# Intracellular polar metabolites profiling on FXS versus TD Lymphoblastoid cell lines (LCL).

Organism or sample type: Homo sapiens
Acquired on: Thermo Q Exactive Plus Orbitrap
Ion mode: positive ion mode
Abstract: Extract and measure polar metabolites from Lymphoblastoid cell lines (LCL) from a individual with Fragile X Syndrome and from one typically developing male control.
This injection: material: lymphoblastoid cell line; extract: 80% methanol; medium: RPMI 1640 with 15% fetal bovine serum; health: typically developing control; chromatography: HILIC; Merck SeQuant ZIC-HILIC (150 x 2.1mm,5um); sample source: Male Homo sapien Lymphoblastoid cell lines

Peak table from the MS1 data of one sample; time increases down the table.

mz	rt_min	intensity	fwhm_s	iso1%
236.028	0.46	3.9e4	13	-
305.136	0.46	3.7e4	22	-
231.149	0.46	3.4e4	13	-
228.123	0.46	3.0e4	47	-
235.180	0.46	3.0e4	19	-
256.263	0.46	2.9e4	19	-
349.183	0.46	2.7e4	16	-
144.081	0.46	2.7e4	16	-
164.070	0.46	2.7e4	13	-
196.133	0.46	2.5e4	15	-
198.185	0.46	2.1e4	10	-
550.628	0.49	2.4e4	12	-
271.151	0.51	3.6e4	17	-
211.181	0.51	2.8e4	15	-
224.164	0.51	2.8e4	13	-
292.073	0.51	2.5e4	13	-
188.129	0.51	2.2e4	12	-
141.066	0.53	4.1e4	84	-
148.090	0.53	3.7e4	52	-
178.086	0.53	3.4e4	12	-
195.138	0.56	3.6e4	31	-
283.165	0.56	2.3e4	15	-
377.229	0.58	2.5e4	16	-
105.070	0.61	3.0e4	10	-
167.093	0.61	2.5e4	9	-
200.201	0.63	3.5e4	92	-
238.180	0.63	2.5e4	25	-
192.102	0.63	2.4e4	17	-
96.064	0.63	2.1e4	16	-
119.086	0.66	9.3e4	15	-
134.071	0.66	2.9e4	12	-
175.090	0.66	2.7e4	16	-
277.180	0.66	2.4e4	10	-
130.164	0.68	4.3e4	26	-
393.297	0.68	4.2e4	23	-
160.116	0.68	3.6e4	70	-
321.131	0.68	3.5e4	77	-
144.066	0.68	3.4e4	9	-
257.149	0.68	3.4e4	17	-
203.223	0.68	2.8e4	12	-
121.076	0.68	2.8e4	7	-
182.118	0.68	2.7e4	51	-
365.157	0.68	2.6e4	29	-
296.051	0.68	2.6e4	22	-
139.112	0.68	2.5e4	16	-
89.108	0.70	4.1e4	47	-
155.107	0.70	2.9e4	35	-
170.154	0.70	2.5e4	7	-
244.190	0.73	3.3e4	13	-
107.086	0.73	2.6e4	22	-
114.092	0.75	3.9e5	19	-
104.098	0.78	6.1e4	12	-
130.154	0.78	4.4e4	81	-
108.058	0.78	3.5e4	60	-
198.149	0.80	3.4e4	25	-
195.088	0.80	3.1e4	25	-
120.064	0.80	2.9e4	26	-
550.628	0.80	2.7e4	17	-
353.207	0.80	2.6e4	19	-
628.499	0.80	2.5e4	20	-
131.156	0.83	3.4e4	35	-
155.082	0.83	3.1e4	33	-
236.028	0.83	3.0e4	9	-
167.082	0.83	2.5e4	15	-
203.062	0.83	2.3e4	13	-
177.106	0.85	4.0e4	80	-
224.164	0.85	3.9e4	15	-
151.123	0.85	3.7e4	44	-
235.080	0.85	3.3e4	31	-
218.154	0.85	3.1e4	13	-
186.149	0.85	3.0e4	17	-
132.166	0.85	2.5e4	28	-
103.087	0.87	3.2e4	76	-
214.253	0.87	3.0e4	7	-
190.126	0.87	2.0e4	9	-
295.227	0.90	3.6e4	41	-
176.107	0.90	3.4e4	15	-
235.913	0.90	3.2e4	35	-
135.117	0.90	2.8e4	26	-
483.408	0.90	2.1e4	19	-
188.128	0.92	3.8e4	13	-
236.164	0.92	3.4e4	79	-
211.169	0.92	3.0e4	7	-
280.162	0.92	2.9e4	31	-
154.050	0.92	2.9e4	20	-
261.221	0.92	2.1e4	15	-
105.045	0.95	4.3e4	45	-
369.428	0.95	3.6e4	41	-
164.070	0.95	2.4e4	20	-
274.910	0.97	3.6e4	13	-
264.196	0.97	3.2e4	25	-
141.113	0.97	3.0e4	15	-
584.473	0.97	3.0e4	23	-
140.071	0.97	2.6e4	35	-
409.183	0.97	2.6e4	9	-
104.118	1.00	7.8e4	29	-
212.033	1.00	3.5e4	45	-
876.800	1.00	3.2e4	12	-
133.086	1.00	3.2e4	20	-
104.104	1.02	2.6e5	17	-
